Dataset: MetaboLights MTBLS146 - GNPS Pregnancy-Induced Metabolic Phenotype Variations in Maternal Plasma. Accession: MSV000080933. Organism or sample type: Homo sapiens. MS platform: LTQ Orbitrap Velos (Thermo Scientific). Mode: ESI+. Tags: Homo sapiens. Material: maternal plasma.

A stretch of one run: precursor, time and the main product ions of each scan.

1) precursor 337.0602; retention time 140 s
[132.046 9]
[138.090 8]
[146.045 5]
[175.048 24]
[203.070 100]
[204.001 75]
[217.088 67]
[221.086 13]
[233.058 19]
[247.085 90]
[275.163 7]
[279.099 67]
[291.071 11]
[293.125 11]

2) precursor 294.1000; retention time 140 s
[132.126 17]
[133.122 9]
[160.086 100]
[161.096 75]
[247.192 7]
[248.185 9]

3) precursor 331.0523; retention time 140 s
[198.062 3]
[225.155 10]
[241.001 6]
[242.868 4]
[269.138 27]
[271.077 5]
[273.178 10]
[287.143 100]
[313.226 3]

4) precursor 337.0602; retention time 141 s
[132.045 8]
[138.171 8]
[146.040 4]
[175.051 22]
[203.085 100]
[204.008 66]
[217.074 61]
[221.082 13]
[233.089 17]
[247.106 85]
[275.098 5]
[279.120 60]
[291.085 10]
[293.115 11]

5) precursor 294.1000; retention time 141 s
[132.105 19]
[133.072 9]
[160.040 100]
[161.061 65]
[247.170 7]
[248.143 10]

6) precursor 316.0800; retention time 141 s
[154.194 24]
[156.185 16]
[183.126 3]
[195.147 19]
[199.177 4]
[207.154 8]
[211.173 27]
[213.168 8]
[225.185 14]
[239.170 100]
[253.255 26]
[255.210 7]
[258.169 4]
[271.163 32]

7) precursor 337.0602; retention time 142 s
[132.015 7]
[138.052 8]
[146.044 5]
[175.054 24]
[203.080 100]
[204.004 72]
[217.063 60]
[221.085 10]
[233.073 19]
[247.099 86]
[275.120 6]
[279.109 59]
[291.108 11]
[293.135 11]

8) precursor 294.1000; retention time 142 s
[132.084 19]
[133.095 11]
[160.073 100]
[161.052 80]
[247.123 6]
[248.120 10]

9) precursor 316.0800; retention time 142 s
[136.162 18]
[138.181 30]
[154.102 22]
[156.150 16]
[163.193 9]
[181.199 11]
[195.100 19]
[211.123 30]
[213.134 8]
[225.147 14]
[239.141 100]
[253.176 26]
[256.251 36]
[271.151 31]

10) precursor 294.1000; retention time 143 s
[132.081 19]
[133.079 11]
[160.068 100]
[161.063 87]
[247.128 5]
[248.152 12]

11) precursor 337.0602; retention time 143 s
[132.052 8]
[138.087 7]
[146.025 4]
[175.073 23]
[203.117 100]
[204.031 72]
[217.085 64]
[221.109 12]
[233.115 20]
[247.118 85]
[275.136 7]
[279.122 59]
[291.137 11]
[293.150 11]

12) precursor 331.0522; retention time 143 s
[198.038 3]
[225.085 11]
[269.142 24]
[287.142 100]
[313.372 3]
